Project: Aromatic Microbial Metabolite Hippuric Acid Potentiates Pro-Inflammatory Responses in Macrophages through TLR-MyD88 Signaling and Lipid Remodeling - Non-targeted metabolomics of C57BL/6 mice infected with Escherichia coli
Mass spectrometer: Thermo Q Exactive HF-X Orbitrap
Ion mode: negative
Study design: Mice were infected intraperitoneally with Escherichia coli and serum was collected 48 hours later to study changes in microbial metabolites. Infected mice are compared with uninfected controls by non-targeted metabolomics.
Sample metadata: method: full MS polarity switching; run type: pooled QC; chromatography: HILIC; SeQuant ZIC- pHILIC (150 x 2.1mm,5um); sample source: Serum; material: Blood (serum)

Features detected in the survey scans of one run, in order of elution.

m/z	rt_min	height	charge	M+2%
152.996	1.75	1.7e6	-	-
141.092	1.75	1.3e6	-	-
99.045	1.75	8.6e5	-	-
155.071	1.75	8.5e5	-	-
296.100	1.75	7.8e5	-	-
502.295	1.75	4.5e5	-	-
449.268	1.75	3.7e5	-	-
610.373	1.75	3.6e5	-	-
598.316	1.75	3.4e5	-	-
295.191	1.75	3.1e5	-	-
141.594	1.75	3.1e5	-	-
225.113	1.75	3.0e5	-	-
188.986	1.77	4.1e6	-	-
478.294	1.77	2.6e6	1	-
458.240	1.77	1.8e6	-	-
508.260	1.77	1.2e6	1	-
544.342	1.77	7.2e5	-	-
485.267	1.77	7.0e5	-	-
185.082	1.77	6.7e5	-	-
536.279	1.77	6.3e5	-	-
497.285	1.77	4.8e5	-	-
566.347	1.77	4.0e5	-	-
331.192	1.77	3.4e5	-	-
407.007	1.77	3.2e5	-	-
436.283	1.77	3.1e5	-	-
584.385	1.77	2.9e5	-	-
102.064	1.77	2.3e5	-	-
188.072	1.77	2.1e5	-	-
447.289	1.79	6.4e5	-	-
346.211	1.79	4.9e5	-	-
109.029	1.79	3.6e5	-	-
196.025	1.79	3.2e5	-	-
67.149	1.79	2.5e5	-	-
606.343	1.81	3.2e6	1	-
566.326	1.81	2.3e6	1	-
490.294	1.81	2.2e6	1	-
540.310	1.81	7.0e5	1	-
574.316	1.81	4.4e5	-	-
199.098	1.81	3.8e5	-	-
146.091	1.81	3.7e5	-	-
87.009	1.81	3.6e5	-	-
305.143	1.81	3.4e5	-	-
564.310	1.81	3.0e5	-	-
598.373	1.81	2.9e5	-	-
146.093	1.81	2.7e5	-	-
69.816	1.81	2.5e5	-	-
65.042	1.81	2.5e5	-	-
461.268	1.83	4.2e6	1	-
452.279	1.83	4.0e6	1	-
492.310	1.83	3.6e6	1	-
520.341	1.83	3.1e6	1	-
152.996	1.83	2.9e6	-	-
542.326	1.83	2.7e6	1	-
483.252	1.83	2.4e6	-	-
377.270	1.83	2.4e6	1	-
602.311	1.83	1.9e6	-	-
570.342	1.83	1.6e6	-	-
496.282	1.83	1.4e6	-	-
345.207	1.83	1.2e6	-	-
423.252	1.83	1.0e6	1	-
550.316	1.83	8.5e5	1	-
300.182	1.83	7.5e5	-	-
406.268	1.83	7.3e5	-	-
431.220	1.83	6.4e5	-	-
508.341	1.83	6.1e5	-	-
302.985	1.83	5.9e5	-	-
608.359	1.83	5.1e5	-	-
503.301	1.83	4.5e5	-	-
267.124	1.83	4.2e5	-	-
163.040	1.83	4.2e5	-	-
137.024	1.83	3.7e5	-	-
579.314	1.83	3.2e5	-	-
421.273	1.83	2.9e5	-	-
109.318	1.83	2.3e5	-	-
554.347	1.83	2.2e5	-	-
214.109	1.83	2.1e5	-	-
69.816	1.83	2.1e5	-	-
484.260	1.84	1.4e6	-	-
494.266	1.84	8.7e5	-	-
504.310	1.84	6.7e5	-	-
145.083	1.84	5.9e5	-	-
145.085	1.84	5.0e5	-	-
556.306	1.84	4.8e5	-	-
163.017	1.84	4.3e5	-	-
108.310	1.84	4.0e5	-	-
506.326	1.84	3.8e5	-	-
491.242	1.84	3.6e5	-	-
203.093	1.84	3.3e5	-	-
145.087	1.84	3.3e5	-	-
108.311	1.84	3.3e5	-	-
105.038	1.84	3.1e5	-	-
450.263	1.84	3.0e5	-	-
167.012	1.84	3.0e5	-	-
562.315	1.84	2.9e5	-	-
358.170	1.84	2.8e5	-	-
145.587	1.84	2.4e5	-	-
67.149	1.84	2.3e5	-	-
225.008	1.86	4.0e6	-	-
149.061	1.86	2.3e6	-	-
202.109	1.86	1.1e6	-	-
